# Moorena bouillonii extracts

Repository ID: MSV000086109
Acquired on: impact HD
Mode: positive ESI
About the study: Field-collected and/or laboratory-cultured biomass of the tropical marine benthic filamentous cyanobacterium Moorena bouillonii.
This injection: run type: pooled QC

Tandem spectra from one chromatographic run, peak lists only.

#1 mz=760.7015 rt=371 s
             m/z    интенсивность
        760.7023              100
        641.6243               16
        758.7321                9
        758.6844                7
        642.6297                6
        718.6580                3
        719.6558                3
        627.6089                2
        299.0517                2
        757.7089                2

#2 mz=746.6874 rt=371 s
             m/z    интенсивность
        746.6877              100
        744.7357               16
        627.6115                9
        743.7324                7
        709.3841                7
        628.6138                6
        664.0360                3
        705.6371                3
        704.6241                2
        710.3867                2

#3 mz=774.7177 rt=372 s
             m/z    интенсивность
        774.7154              100
        655.6322               11
        772.7101                8
        772.7781                7
        771.6924                6
        613.5895                5
        656.6381                5
        641.6182                4
        732.6705                3

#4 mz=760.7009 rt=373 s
             m/z    интенсивность
        760.7011              100
        641.6246               13
        758.7377                8
        758.6890                7
        642.6317                6
        757.7316                4
        719.6524                3
        627.6041                3
        231.0626                3
        184.8694                2

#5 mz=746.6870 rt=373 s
             m/z    интенсивность
        746.6868              100
        627.6074               19
        744.7348               14
        628.6108                7
        709.3823                7
        743.7284                4
        705.6355                3
        586.5663                3
        121.0385                3
        105.0404                2

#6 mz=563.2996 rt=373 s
             m/z    интенсивность
        563.3020              100
        171.0142               10
        535.3143                8
        156.1192                7
        279.1025                6
        534.2513                6
        105.0418                5
        184.8684                5
        435.2410                5
        447.2176                5

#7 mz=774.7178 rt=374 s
             m/z    интенсивность
        774.7183              100
        772.7107               11
        655.6391                9
        656.6393                3
        733.7011                3
        771.6840                3
        641.6228                3
        732.6724                3
        642.6407                2

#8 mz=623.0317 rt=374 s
             m/z    интенсивность
        623.0316              100
        540.0042               84
        477.9856               30
        558.0146               30
        393.9637               19
        475.9896               19
        455.9831               17
        413.9710               12
        415.9666               10
        331.9450               10

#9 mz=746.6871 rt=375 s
             m/z    интенсивность
        746.6886              100
        627.6055               18
        744.7352               16
        709.3882                6
        743.7157                5
        585.5591                5
        628.6139                4
        656.6521                3
        629.6115                3
        743.6636                2

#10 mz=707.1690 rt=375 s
             m/z    интенсивность
        707.1719              100
        704.6761               25
        357.0628               17
        703.6956               17
        355.0604               12
        704.6300               11
        223.0480               10
        647.4042               10
        356.0630               10
        585.5529               10

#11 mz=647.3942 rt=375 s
             m/z    интенсивность
        647.3914              100
        645.5345                5
        527.5593                4
        283.2570                4
        184.8705                3

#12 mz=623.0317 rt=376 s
             m/z    интенсивность
        623.0312              100
        540.0042               81
        477.9857               31
        558.0145               27
        475.9900               18
        393.9641               18
        455.9834               16
        413.9708               12
        415.9670               12
        331.9448               10
